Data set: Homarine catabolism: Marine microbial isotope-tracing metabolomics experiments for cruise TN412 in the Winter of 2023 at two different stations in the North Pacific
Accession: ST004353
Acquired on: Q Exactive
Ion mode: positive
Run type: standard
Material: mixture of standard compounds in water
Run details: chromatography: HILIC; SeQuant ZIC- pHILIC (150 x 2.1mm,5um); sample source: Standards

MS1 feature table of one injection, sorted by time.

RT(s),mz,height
578,200.980,5.3e4
578,143.030,3.1e4
578,160.097,3.0e4
578,130.086,2.5e4
578,143.040,2.1e4
579,87.092,9.6e4
579,150.077,8.6e4
579,112.087,8.1e4
579,259.148,7.7e4
579,101.071,5.4e4
579,110.072,5.0e4
579,230.248,4.9e4
579,85.077,4.0e4
579,352.021,3.5e4
579,329.280,3.3e4
579,169.122,2.6e4
579,159.077,2.5e4
580,96.081,6.4e4
580,325.161,3.9e4
580,160.023,3.0e4
580,112.062,2.9e4
580,154.086,2.5e4
581,473.107,3.3e4
581,162.076,2.6e4
581,123.117,2.2e4
582,166.086,1.1e5
582,324.077,7.7e4
582,528.186,3.2e4
582,83.038,2.9e4
582,149.060,2.8e4
582,167.107,2.6e4
582,148.112,2.4e4
583,153.054,1.1e5
583,106.087,9.9e4
583,213.094,9.2e4
583,103.055,8.7e4
583,380.107,7.4e4
583,178.123,5.7e4
583,455.167,3.9e4
583,495.187,3.5e4
583,195.122,3.2e4
583,578.220,3.0e4
583,67.042,2.9e4
583,166.050,2.7e4
584,270.148,8.3e4
584,589.172,3.9e4
584,527.171,3.5e4
584,167.047,3.4e4
584,94.547,3.2e4
584,153.139,3.0e4
584,517.169,2.5e4
584,171.138,2.4e4
584,227.189,2.3e4
585,110.035,6.4e4
585,506.217,3.0e4
585,97.065,2.0e4
586,278.102,5.2e4
586,567.190,3.5e4
586,187.144,3.2e4
587,101.108,3.2e4
588,315.158,5.3e4
588,139.123,5.2e4
588,347.107,5.2e4
588,153.041,4.7e4
588,151.096,3.3e4
588,73.532,3.0e4
588,158.081,2.9e4
588,111.117,2.9e4
588,120.066,2.3e4
588,108.081,2.2e4
589,286.104,8.1e4
589,387.087,3.3e4
589,329.157,3.0e4
589,107.086,2.7e4
589,158.154,4.5e4
589,342.152,4.2e4
589,176.093,3.6e4
589,226.053,2.7e4
589,166.098,2.5e4
589,109.076,2.3e4
589,98.985,2.3e4
590,236.113,2.4e4
591,102.022,6.2e4
591,169.122,2.8e4
591,282.030,2.4e4
591,111.081,2.4e4
592,60.058,3.3e4
592,227.188,2.7e4
592,82.066,2.6e4
592,208.093,2.3e4
593,75.100,5.9e4
593,141.005,2.7e4
593,160.012,2.7e4
594,228.232,4.1e4
594,118.035,3.4e4
594,226.180,3.1e4
594,167.154,3.0e4
594,201.039,2.8e4
594,421.061,2.7e4
595,314.998,3.9e4
595,219.047,3.0e4
595,167.067,2.9e4
595,88.051,2.8e4
595,355.368,2.5e4
597,95.050,8.9e4
597,238.988,4.0e4
597,184.045,3.4e4
597,165.114,2.7e4
598,103.087,3.2e4
598,170.092,2.9e4
599,215.164,3.8e4
600,354.099,6.0e4
600,183.160,4.3e4
601,274.057,7.9e4
601,239.985,6.3e4
601,105.070,5.5e4
601,244.118,5.3e4
602,93.022,7.6e4
602,116.017,6.3e4
602,60.082,5.1e4
602,199.169,4.3e4
603,382.130,6.8e4
603,123.994,3.6e4
604,333.082,7.6e4
604,116.071,6.2e4
604,142.002,5.7e4
605,143.526,9.8e4
605,60.045,8.8e4
605,197.009,6.7e4
606,135.102,7.6e4
607,132.497,6.4e4
607,122.097,5.8e4
608,131.709,7.9e4
609,92.071,1.0e5
609,88.113,7.4e4
609,284.295,6.8e4
609,215.088,6.8e4
609,240.142,5.6e4
609,227.189,5.3e4
609,98.084,5.1e4
609,241.155,6.8e4
609,284.197,6.5e4
610,205.090,9.0e4
611,126.055,6.5e4
611,112.051,5.5e4
611,383.400,4.6e4
612,313.176,5.2e4
612,107.071,4.7e4
612,139.058,4.4e4
612,217.107,4.3e4
612,187.144,3.4e4
613,177.055,3.2e4
614,95.050,1.0e5
614,313.143,3.8e4
614,82.066,3.0e4
614,142.086,2.6e4
614,111.081,2.3e4
615,141.006,9.8e4
616,198.997,6.3e4
616,184.030,5.8e4
616,339.264,4.5e4
616,200.994,4.3e4
616,593.116,4.1e4
616,60.058,4.0e4
616,102.128,3.4e4
616,226.180,3.3e4
616,179.997,3.1e4
617,143.004,4.0e4
617,116.107,3.3e4
617,150.078,3.3e4
617,355.934,2.9e4
617,73.532,2.8e4
618,84.045,5.5e4
618,105.045,3.6e4
619,200.042,3.6e4
619,336.326,3.2e4
619,256.166,2.6e4
620,159.076,7.1e4
620,74.061,1.0e5
620,405.072,6.7e4
620,467.069,5.2e4
620,111.056,5.0e4
620,274.274,4.4e4
620,226.021,4.0e4
620,135.455,3.4e4
621,368.098,7.3e4
621,297.049,6.7e4
621,123.056,6.7e4
621,216.096,6.4e4
621,244.118,6.3e4
621,97.040,5.6e4
621,120.024,4.7e4
621,193.134,4.3e4
621,314.002,3.3e4
622,443.081,9.3e4
622,105.070,5.5e4
622,73.029,5.2e4
622,115.123,4.8e4
622,176.093,4.0e4
623,788.169,9.5e4
